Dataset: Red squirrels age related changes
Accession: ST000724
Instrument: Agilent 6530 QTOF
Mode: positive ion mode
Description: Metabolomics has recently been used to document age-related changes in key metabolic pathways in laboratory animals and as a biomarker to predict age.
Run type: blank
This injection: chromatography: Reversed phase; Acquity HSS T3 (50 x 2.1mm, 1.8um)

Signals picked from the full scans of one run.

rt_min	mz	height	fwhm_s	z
0.50	125.987	1.1e6	4	1
0.50	84.960	3.6e5	4	1
0.50	214.918	1.3e5	4	-
0.50	167.013	8.2e4	4	1
0.50	255.945	4.2e4	3	1
0.51	239.967	1.6e5	4	1
0.51	198.940	1.3e5	4	1
0.51	328.899	3.0e4	4	1
0.52	110.009	1.1e6	4	1
0.52	151.036	5.0e5	4	1
0.52	223.990	1.9e5	3	-
0.52	225.988	5.8e4	3	1
0.52	224.991	5.3e4	3	-
0.52	182.963	3.0e4	3	-
0.52	265.016	2.7e4	3	-
0.53	147.113	3.4e4	3	1
0.55	272.945	2.9e4	3	-
0.55	288.921	2.7e4	3	-
0.56	226.952	1.6e5	3	-
0.56	90.977	9.1e4	3	-
0.56	242.926	6.4e4	2	-
0.56	158.964	5.6e4	3	-
0.56	362.928	2.3e4	2	-
0.56	430.915	2.3e4	2	-
0.57	216.924	4.0e4	2	-
0.62	280.091	3.6e4	2	-
0.65	61.024	3.0e5	2	-
0.65	121.051	3.1e4	2	-
0.69	130.082	3.6e4	2	1
0.73	331.054	1.9e5	8	1
0.73	215.015	1.2e5	4	1
0.74	315.079	1.3e6	7	1
0.74	629.152	8.4e4	6	1
0.74	645.125	3.6e4	7	1
0.78	293.098	2.1e6	10	1
0.86	130.051	3.2e5	4	1
0.86	152.032	1.3e5	4	1
0.86	84.045	3.2e4	4	1
0.89	118.086	7.2e5	5	1
0.89	72.081	5.5e5	5	1
0.93	204.122	8.3e4	4	1
0.95	276.828	5.4e4	3	3
0.95	414.738	2.6e4	3	2
0.96	130.084	5.7e4	6	1
0.99	133.032	6.4e4	5	1
1.00	150.058	3.9e5	5	1
1.00	104.053	3.9e4	6	1
1.01	169.036	4.0e5	5	1
1.02	221.095	2.6e4	4	1
1.05	215.016	1.1e5	4	1
1.11	137.046	1.5e5	10	1
1.11	175.002	3.4e4	5	-
1.12	159.027	3.6e4	6	-
1.12	123.055	3.1e4	6	1
1.22	130.050	1.7e5	5	1
1.22	152.032	5.3e4	5	-
1.24	129.052	1.3e5	15	-
1.27	154.047	2.3e4	4	1
1.32	218.138	3.6e4	6	1
1.32	229.155	3.4e4	31	-
1.34	182.081	1.0e6	6	1
1.34	165.054	1.5e5	6	1
1.34	136.075	7.0e4	6	1
1.34	204.063	3.2e4	6	1
1.53	132.102	3.4e6	12	1
1.53	86.097	1.5e6	13	1
1.53	154.084	3.4e4	14	-
1.58	322.188	2.3e4	7	1
1.65	218.139	4.0e4	6	1
1.67	177.102	2.7e4	5	1
1.73	131.076	1.3e5	6	-
1.83	153.065	4.7e4	15	-
1.91	162.058	2.3e6	8	1
2.08	233.127	2.6e4	6	2
2.15	229.641	2.6e4	6	2
2.23	209.092	9.1e4	9	1
2.23	192.066	2.6e4	9	1
2.33	173.078	3.1e4	11	1
2.38	346.158	3.1e4	5	3
2.55	247.093	2.9e4	5	1
2.57	166.052	3.8e6	8	1
2.57	120.048	7.8e5	8	1
2.57	188.033	5.0e4	8	1
2.57	149.025	3.2e4	8	1
2.72	122.057	4.3e4	5	1
2.80	233.619	3.1e4	6	2
2.85	232.154	5.1e4	7	1
3.16	152.071	7.3e4	7	1
3.16	174.053	2.4e4	7	1
3.53	157.084	3.1e4	6	1
3.54	355.701	3.9e4	5	2
3.56	181.072	2.0e5	7	1
3.63	231.170	5.8e4	9	-
3.63	595.283	2.4e4	5	1
3.68	205.098	2.8e6	7	1
3.68	188.071	1.2e6	7	-
3.68	189.070	5.4e5	7	1
3.68	409.188	9.8e4	6	1
3.68	207.219	6.7e4	4	-
3.68	227.080	4.6e4	9	1
3.84	139.073	2.5e4	5	1
3.90	157.084	8.4e4	5	1
3.95	399.236	2.4e4	7	1
3.96	220.120	2.5e5	4	1
4.00	185.129	3.9e4	6	1
4.00	207.110	3.4e4	7	1
4.20	247.145	2.4e5	7	1
4.30	253.143	4.6e4	4	2
4.30	505.278	3.3e4	4	1
4.33	181.072	3.5e5	6	1
4.37	172.133	6.5e4	5	1
4.46	157.084	6.0e4	5	-
4.49	147.057	3.0e4	5	1
4.53	181.072	6.5e4	5	-
4.59	114.092	2.5e5	5	1
4.59	136.074	1.6e5	6	1
4.59	227.176	5.5e4	4	1
4.59	249.158	4.0e4	5	1
4.67	246.170	6.1e4	6	1
4.72	261.145	8.0e4	10	1
4.85	351.526	2.9e5	4	3
4.85	526.784	9.2e4	4	2
4.93	202.048	1.4e5	7	1
4.93	180.066	1.2e5	8	1
4.93	105.034	3.3e4	8	1
4.95	261.132	2.5e4	5	1
4.98	275.497	4.2e4	4	3
5.04	379.220	3.7e4	4	2
5.05	358.209	3.3e4	4	2
5.07	922.010	4.2e4	3	1
5.13	125.986	2.8e4	101	-
5.34	287.101	6.2e4	5	1
5.34	551.214	3.1e4	4	1
5.35	488.322	3.5e4	4	1
5.46	121.051	1.2e6	6	1
5.46	139.062	1.1e6	6	1
5.72	197.131	3.6e4	5	1
5.80	448.735	8.4e4	4	2
5.90	387.203	3.1e4	7	2
6.00	195.089	9.8e5	5	1
6.13	305.158	4.4e4	4	1
6.21	245.187	2.3e4	5	-
6.50	510.306	1.1e5	4	1
6.50	160.134	4.7e4	5	1
6.54	299.173	1.6e5	4	2
6.64	254.060	5.2e4	5	1
6.64	276.042	4.1e4	5	1
6.68	334.692	3.9e5	4	2
6.68	690.354	2.5e4	4	1
6.70	757.400	5.2e4	6	1
6.70	379.205	1.9e5	7	2
6.73	371.681	1.4e5	4	2
6.78	245.187	6.8e4	4	1
6.80	197.116	9.6e4	5	1
6.89	366.207	2.3e4	5	2
7.13	352.866	5.8e4	5	3
7.15	349.185	9.4e4	4	1
7.15	327.203	2.8e4	4	1
7.15	344.229	2.5e4	4	1
7.28	256.016	3.4e4	5	1
7.47	355.859	3.5e4	6	3
7.57	206.082	2.7e4	6	1
7.67	359.527	3.8e4	4	3
8.06	393.211	1.2e5	4	1
8.06	388.254	4.2e4	4	1
8.06	371.229	3.5e4	4	1
8.09	256.111	3.5e4	5	1
8.10	506.280	6.5e4	6	1
8.10	279.171	6.5e4	5	1
8.10	506.030	5.8e4	5	2
8.25	354.195	2.1e5	5	3
8.25	530.788	1.3e5	5	2
8.25	348.191	4.4e4	5	3
8.25	321.673	2.6e4	5	2
8.43	549.788	1.1e6	5	2
8.43	366.862	2.0e5	5	3
8.43	550.493	4.0e4	2	-
8.43	360.858	3.7e4	4	3
8.43	560.779	2.9e4	4	2
8.43	379.510	2.5e4	6	3
8.59	176.071	8.0e4	5	1
8.66	329.140	6.0e5	5	1
8.66	715.275	3.7e5	4	1
8.66	283.134	3.0e5	5	1
8.66	311.129	2.6e5	5	1
8.66	369.132	1.9e5	6	1
8.66	285.149	1.6e5	5	1
8.66	267.139	9.5e4	6	1
8.66	364.177	8.6e4	6	1
8.66	343.155	4.5e4	5	1
8.66	712.264	3.8e4	4	2
8.66	239.143	3.7e4	6	1
8.68	421.892	4.7e4	4	3
8.85	527.780	2.3e4	5	1
8.86	432.281	4.3e4	4	1
8.86	415.255	3.5e4	4	1
8.87	437.237	1.2e5	4	1
9.08	331.155	6.4e4	5	1
9.08	303.160	4.5e4	5	1
9.08	371.147	3.2e4	4	1
9.11	455.235	2.3e4	7	2
9.32	768.849	8.1e4	5	2
9.42	475.272	5.3e4	4	3
9.51	578.545	2.3e4	5	2
9.58	481.263	1.0e5	4	1
9.58	476.308	3.6e4	4	1
9.58	459.281	2.9e4	4	1
9.71	286.202	1.1e5	5	1
9.99	286.202	2.4e4	5	1
10.11	239.092	9.0e4	5	1
10.11	279.084	7.4e4	4	1
10.15	404.556	1.1e6	5	3
10.15	606.330	7.4e5	5	2
10.15	398.553	5.9e4	5	3
10.15	617.320	4.0e4	5	2
10.15	417.205	2.7e4	5	3
10.22	525.289	6.1e4	4	1
10.22	520.333	2.3e4	4	1
10.24	185.115	3.9e4	5	1
10.32	452.739	8.0e4	7	2
10.39	482.729	2.4e4	4	2
10.40	471.738	2.3e5	5	2
10.61	190.087	5.8e4	6	1
10.80	569.315	2.8e4	4	1
10.96	211.095	4.3e4	5	1
11.15	223.095	2.4e4	7	-
11.32	217.048	3.3e5	5	1
11.32	163.039	1.5e5	5	1
11.32	195.067	4.3e4	5	1
11.73	333.145	2.6e4	6	1
11.78	720.876	3.3e4	5	1
11.79	577.101	6.0e4	5	1
11.79	721.125	5.3e4	5	2
11.79	577.301	5.2e4	5	-
11.79	721.375	4.9e4	5	1
11.79	576.902	3.4e4	5	1
11.79	577.502	3.2e4	5	-
11.87	288.218	7.7e4	5	1
11.97	528.281	3.5e5	4	2
11.98	310.202	3.5e4	5	1
12.13	686.950	8.6e4	6	1
12.13	686.750	7.9e4	6	1
12.13	572.459	4.2e4	5	3
12.13	572.625	4.2e4	6	-
12.13	686.550	4.0e4	5	1
12.13	687.350	3.7e4	6	-
12.13	858.437	2.7e4	5	1
12.13	858.187	2.5e4	5	2
12.14	687.150	6.3e4	6	-
12.17	333.145	2.4e4	5	1
12.30	632.525	3.6e4	5	1
12.30	632.725	3.5e4	5	-
12.30	632.925	2.3e4	5	-
12.49	362.118	3.3e4	5	1
12.52	763.970	2.9e4	5	1
12.52	764.169	2.3e4	5	-
12.52	763.770	2.6e4	6	1
12.79	682.099	3.7e4	5	2
12.79	681.850	2.4e4	5	2
12.83	723.027	1.1e5	5	3
12.95	655.529	3.5e4	5	1
12.95	655.729	3.3e4	6	1
12.95	819.412	3.3e4	5	1
12.95	819.162	3.2e4	5	2
12.95	655.929	2.5e4	5	-
13.00	718.866	5.9e4	5	2
13.22	219.102	4.2e4	6	1
13.22	259.095	1.0e5	6	1
13.22	254.140	5.2e4	5	1
13.23	240.160	6.1e4	6	1
13.23	245.116	6.0e4	5	1
13.27	464.193	4.0e4	5	1
13.51	237.103	3.6e4	5	1
13.65	631.009	7.0e4	5	3
13.73	922.010	9.9e4	11	1
13.83	728.869	2.7e4	6	2
13.92	225.110	4.1e4	5	1
14.04	363.217	4.5e4	5	1
14.14	314.233	6.8e4	5	1
14.15	121.051	1.4e5	26	1
14.82	213.146	2.9e4	7	1
15.37	273.110	4.9e4	5	1
15.37	268.155	3.3e4	5	1
15.48	585.272	2.1e5	5	1
15.50	316.249	1.6e5	5	1
15.51	259.131	2.9e4	5	1
15.51	254.176	2.5e4	5	-
15.71	179.107	4.8e4	6	1
15.78	352.043	2.9e4	5	1
15.89	263.090	3.9e5	5	1
15.89	223.097	3.2e5	5	1
15.89	181.086	5.4e4	5	1
15.95	231.102	1.1e5	5	1
15.95	253.084	5.4e4	5	1
16.00	266.173	1.2e5	5	1
16.01	244.191	8.7e4	5	1
16.01	226.181	6.3e4	5	1
16.03	167.086	7.2e4	5	1
16.03	265.084	7.0e4	5	1
16.30	282.205	4.7e4	6	1
16.31	228.196	5.6e4	6	1
16.31	250.178	2.5e4	7	1
16.64	409.163	5.7e4	5	1
16.64	387.181	3.3e4	5	1
17.45	121.051	1.2e5	5	1
17.54	195.102	2.6e5	6	1
17.54	167.070	3.1e4	6	1
17.64	141.959	4.1e4	618	-
17.76	303.121	4.0e4	5	1
17.93	432.312	2.5e4	5	1
17.96	286.145	4.3e5	5	1
17.96	308.126	6.6e4	6	1
17.96	593.263	4.2e4	4	1
18.05	368.280	3.8e4	5	1
18.13	344.281	6.2e4	5	1
18.15	239.162	3.2e4	5	1
18.20	294.114	6.3e5	5	1
18.20	316.096	2.5e4	5	1
18.32	337.106	4.4e4	5	1
18.50	633.257	6.5e4	5	1
18.59	302.216	5.3e4	5	1
18.70	319.075	6.4e4	5	1
18.75	583.255	1.3e5	5	1
18.75	583.756	3.6e4	4	2
18.88	291.122	2.9e5	5	1
18.89	251.129	2.4e5	5	1
18.89	209.118	2.5e4	5	1
18.90	358.296	2.4e4	5	1
18.92	237.147	3.0e4	5	1
19.02	249.183	3.7e4	5	1
19.12	466.318	5.2e4	5	1
19.12	488.300	3.3e4	5	1
19.12	448.307	2.6e4	5	1
19.17	370.296	5.7e4	5	1
19.28	249.183	2.5e4	5	1
19.49	357.279	2.4e4	5	1
19.57	512.335	3.7e4	5	1
19.58	84.960	3.3e4	559	-
19.68	317.139	2.3e4	5	1
19.69	445.333	7.0e4	5	1
19.69	503.336	5.0e4	5	1
19.77	331.189	2.8e4	5	1
19.85	235.170	3.2e4	5	1
19.90	616.252	2.8e4	4	1
19.99	536.335	2.3e4	5	1
20.00	558.318	2.4e4	5	1
20.03	481.354	5.0e5	5	1
20.03	503.336	2.2e5	5	1
20.03	983.681	1.8e5	4	1
20.10	372.312	3.3e4	5	1
20.23	301.142	1.0e5	5	1
20.23	167.033	3.2e4	4	1
20.23	279.162	2.7e4	5	1
20.34	463.234	8.2e4	5	1
20.34	531.221	7.3e4	5	1
20.41	305.137	1.3e5	5	1
20.41	265.145	5.4e4	5	1
20.51	432.448	2.1e5	3	1
20.51	472.460	1.5e5	3	1
20.51	414.428	1.2e5	3	1
20.51	922.010	3.1e4	3	1
20.51	488.434	2.6e4	4	1
20.62	365.137	2.6e4	8	1
20.64	141.959	3.0e4	45	-
20.71	357.280	2.7e4	4	1
20.71	300.290	3.8e4	5	1
20.77	125.987	9.0e4	702	-
20.79	84.960	3.4e4	95	-
20.81	301.142	9.3e4	4	1
20.86	450.323	1.0e5	5	1
20.86	472.304	5.6e4	5	1
20.86	432.311	3.6e4	5	1
20.89	335.126	4.2e4	5	1
20.96	301.142	1.2e5	4	1
20.96	279.160	2.7e4	4	1
21.10	239.165	4.2e4	4	1
21.11	378.241	4.8e4	5	1
21.15	424.343	2.2e5	4	1
21.23	293.210	4.1e4	5	1
21.23	333.205	2.5e4	4	1
21.29	339.252	7.6e4	4	1
21.30	373.236	2.4e4	4	1
21.41	400.344	1.2e5	4	1
21.41	468.310	7.1e4	4	1
21.41	490.292	3.0e4	4	1
21.46	295.225	3.3e4	5	-
21.54	317.209	2.7e4	7	1
21.57	293.210	3.0e4	4	1
21.58	426.359	2.4e5	4	1
21.60	319.225	2.0e5	3	1
21.60	279.232	1.3e5	4	1
21.65	468.310	5.2e5	3	1
21.65	490.292	2.7e5	4	1
21.65	253.632	4.2e4	4	2
21.68	542.325	2.9e4	3	1
21.71	357.279	5.8e4	4	1
21.71	295.226	3.9e4	4	1
21.71	335.220	1.3e5	3	1
21.73	494.325	6.9e4	4	1
21.73	516.307	4.0e4	4	-
